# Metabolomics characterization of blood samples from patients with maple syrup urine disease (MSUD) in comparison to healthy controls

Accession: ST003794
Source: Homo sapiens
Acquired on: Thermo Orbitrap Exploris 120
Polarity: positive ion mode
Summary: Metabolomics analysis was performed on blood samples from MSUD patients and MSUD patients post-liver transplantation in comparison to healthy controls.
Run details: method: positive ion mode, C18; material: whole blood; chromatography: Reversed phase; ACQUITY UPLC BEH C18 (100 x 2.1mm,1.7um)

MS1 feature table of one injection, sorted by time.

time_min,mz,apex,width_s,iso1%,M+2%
1.34,162.058,1.2e7,2,8,-
1.34,152.056,1.1e7,2,-,-
1.34,348.069,1.1e7,2,8,-
1.34,218.138,8.3e6,2,10,-
1.34,284.098,4.6e6,2,11,-
1.34,559.150,4.3e6,2,20,-
1.34,138.043,3.3e6,3,-,-
1.34,265.085,3.1e6,3,-,-
1.34,537.167,3.1e6,2,-,-
1.34,364.064,3.0e6,2,-,-
1.34,268.103,3.0e6,3,-,-
1.34,575.123,2.7e6,3,25,-
1.34,361.171,2.5e6,4,13,-
1.34,127.050,2.4e6,2,-,-
1.34,203.139,2.3e6,2,-,-
1.34,270.144,2.1e6,2,-,-
1.34,327.165,2.0e6,3,-,-
1.34,136.062,1.9e6,3,-,-
1.34,215.139,1.7e6,3,-,-
1.34,316.186,1.7e6,3,-,-
1.34,173.078,1.6e6,3,-,-
1.34,375.186,1.6e6,6,-,-
1.34,184.618,1.4e6,3,-,-
1.34,226.154,1.4e6,2,-,-
1.34,239.102,1.3e6,3,-,-
1.34,261.144,1.3e6,2,-,-
1.34,110.035,1.3e6,3,-,-
1.34,119.035,1.2e6,3,-,-
1.34,262.164,1.2e6,2,-,-
1.34,314.170,1.1e6,2,-,-
1.34,276.155,1.1e6,3,-,-
1.34,291.621,1.0e6,2,-,-
1.34,384.187,1.0e6,4,-,-
1.34,318.165,9.9e5,3,-,-
1.34,280.128,9.8e5,2,-,-
1.34,246.144,9.6e5,2,-,-
1.34,333.176,9.6e5,3,-,-
1.34,370.051,9.6e5,3,-,-
1.34,341.181,8.9e5,2,-,-
1.34,223.633,7.9e5,3,-,-
1.34,201.123,7.8e5,3,-,-
1.34,410.166,7.8e5,3,-,-
1.34,214.634,7.7e5,5,-,-
1.34,390.197,7.7e5,2,-,-
1.35,310.175,6.4e6,5,16,-
1.35,334.160,1.6e6,3,-,-
1.35,304.149,1.1e6,2,-,-
1.35,84.095,9.4e5,13,-,-
1.36,125.112,7.6e6,7,-,-
1.37,82.066,1.0e7,3,-,-
1.37,88.076,6.1e6,7,-,-
1.37,73.047,5.3e6,44,-,-
1.37,231.631,1.8e6,4,22,-
1.38,98.984,1.0e7,34,-,-
1.38,132.077,3.5e6,13,-,-
1.38,119.086,3.2e6,2,-,-
1.38,464.080,3.1e6,5,21,-
1.38,136.076,1.4e6,9,-,-
1.38,90.055,4.5e6,45,-,-
1.40,125.112,1.1e7,2,-,-
1.40,254.160,3.6e6,7,15,-
1.40,253.118,1.0e6,5,-,-
1.40,216.626,8.9e5,2,-,-
1.41,147.050,5.2e6,10,-,-
1.44,91.058,7.9e6,40,-,-
1.44,86.097,6.4e6,5,-,-
1.44,102.092,5.4e6,4,-,-
1.44,164.074,2.3e6,4,-,-
1.44,81.070,2.3e6,30,-,-
1.46,110.009,5.3e6,2,-,-
1.46,119.086,3.3e6,8,-,-
1.46,401.213,1.3e6,7,-,-
1.46,217.154,1.1e6,4,-,-
1.48,128.019,1.1e7,2,-,-
1.49,82.066,9.9e6,2,-,-
1.49,107.079,1.4e6,7,-,-
1.49,103.054,4.8e6,7,-,-
1.49,83.086,3.8e6,37,8,-
1.51,132.077,2.9e6,5,-,-
1.52,103.112,9.4e6,20,-,-
1.52,251.665,1.5e6,5,36,-
1.53,82.066,9.9e6,3,-,-
1.53,74.060,2.5e6,16,-,-
1.53,107.079,2.4e6,2,-,-
1.53,107.001,1.3e6,15,-,-
1.53,86.097,6.1e6,6,-,-
1.53,110.009,5.1e6,4,-,-
1.53,134.045,2.2e6,10,-,-
1.53,99.081,1.2e6,81,-,-
1.53,307.064,1.0e6,8,-,-
1.53,309.203,8.3e5,23,-,-
1.53,502.322,8.0e5,6,-,-
1.54,153.040,3.8e6,9,-,-
1.54,106.073,2.6e6,4,-,-
1.54,285.082,1.6e6,7,-,-
1.54,323.038,1.5e6,8,-,-
1.55,119.086,3.2e6,3,-,-
1.57,103.054,9.5e6,4,-,-
1.57,102.092,5.4e6,7,-,-
1.57,106.073,4.9e6,2,-,-
1.57,104.115,7.8e5,18,-,-
1.57,177.163,7.8e5,6,-,-
1.58,98.068,1.5e6,4,-,-
1.59,82.066,1.0e7,5,-,-
1.59,297.107,2.1e6,6,-,-
1.60,105.003,6.9e6,17,-,-
1.60,99.074,9.1e5,5,-,-
1.60,87.044,8.5e5,57,-,-
1.60,121.065,7.1e6,40,-,-
1.60,102.092,5.5e6,4,-,-
1.60,171.158,2.7e6,3,-,-
1.60,223.063,2.2e6,65,-,-
1.60,90.948,9.1e5,20,-,-
1.61,101.060,1.4e6,94,-,-
1.61,129.127,1.4e6,89,-,-
1.62,209.073,2.5e6,7,-,-
1.62,79.076,2.1e6,47,-,-
1.62,99.074,1.3e6,6,-,-
1.62,136.080,1.1e6,8,-,-
1.63,106.073,1.2e7,4,7,13
1.63,86.097,5.5e6,13,-,-
1.63,154.091,3.5e6,7,-,-
1.63,271.074,2.9e6,14,-,-
1.63,81.070,2.5e6,36,-,-
1.63,97.062,2.4e6,7,-,-
1.63,111.074,2.4e6,6,-,-
1.63,120.075,1.6e6,4,-,-
1.63,95.080,1.5e6,6,-,-
1.63,122.090,8.1e5,10,-,-
1.64,193.099,6.6e6,8,-,-
1.64,112.081,4.4e6,5,-,-
1.64,108.086,3.9e6,7,-,-
1.64,98.068,3.0e6,6,-,-
1.64,105.067,2.3e6,5,-,-
1.64,172.114,2.0e6,7,-,-
1.64,307.155,1.4e6,7,-,-
1.64,239.092,1.3e6,7,-,-
1.64,134.068,1.3e6,7,-,-
1.64,145.122,1.2e6,67,-,-
1.64,97.095,1.1e6,7,-,-
1.64,333.176,9.0e5,8,-,-
1.64,84.096,8.4e5,6,-,-
1.64,74.097,8.2e5,11,-,-
1.64,96.056,7.9e5,8,-,-
1.64,128.019,1.4e7,11,-,-
1.64,84.045,1.8e6,58,-,-
1.64,355.069,1.2e6,11,-,-
1.64,153.085,1.1e6,7,-,-
1.64,221.153,1.1e6,52,-,-
1.65,135.074,3.7e6,8,19,-
1.65,105.067,2.4e6,8,-,-
1.65,199.169,2.3e6,252,-,-
1.65,94.073,1.3e6,9,-,-
1.66,170.111,1.1e7,8,-,-
1.66,137.059,2.3e6,38,-,-
1.66,139.112,1.4e6,100,-,-
1.66,123.100,1.2e6,7,-,-
1.66,231.055,8.0e5,7,-,-
1.67,79.055,2.3e6,5,-,-
1.67,173.124,1.8e6,7,-,-
1.67,189.071,1.3e6,7,-,-
1.67,204.042,4.8e6,9,-,-
1.68,131.049,1.1e7,10,12,-
1.68,103.112,9.1e6,42,-,-
1.68,102.047,2.2e6,11,-,-
1.68,105.070,1.5e6,14,-,-
1.68,84.067,9.5e5,18,-,-
1.68,215.081,9.1e5,8,-,-
1.69,95.049,1.4e7,8,-,-
1.69,149.059,7.1e6,10,12,-
1.69,93.070,4.2e6,10,-,-
1.69,167.083,3.2e6,9,-,-
1.69,132.077,2.6e6,15,-,-
1.69,163.111,2.3e6,10,-,-
1.69,119.073,2.1e6,10,-,-
1.69,171.111,1.9e6,3,-,-
1.69,77.039,1.8e6,8,-,-
1.69,75.044,8.4e5,6,-,-
1.69,99.044,8.1e5,27,-,-
1.69,92.058,8.0e5,9,-,-
1.70,107.049,1.0e7,9,8,-
1.70,121.065,7.9e6,4,11,-
1.70,79.055,3.0e6,6,-,-
1.70,302.124,2.1e6,10,-,-
1.70,136.021,1.3e6,113,-,-
1.70,94.065,1.2e6,91,-,-
1.71,188.068,1.3e7,10,-,-
1.71,189.097,3.8e6,53,-,-
1.71,234.061,2.7e6,9,-,-
1.71,210.050,1.4e6,11,-,-
1.71,148.051,1.1e6,36,-,-
1.71,280.162,1.0e6,10,-,-
1.71,226.023,1.0e6,8,-,-
1.71,205.045,8.1e5,5,-,-
1.71,118.065,2.4e6,11,-,-
1.71,150.063,9.3e5,4,-,-
1.72,91.055,8.6e6,13,-,-
1.72,120.077,3.6e6,4,-,-
1.72,122.087,1.7e6,10,-,-
1.72,96.053,1.2e6,8,-,-
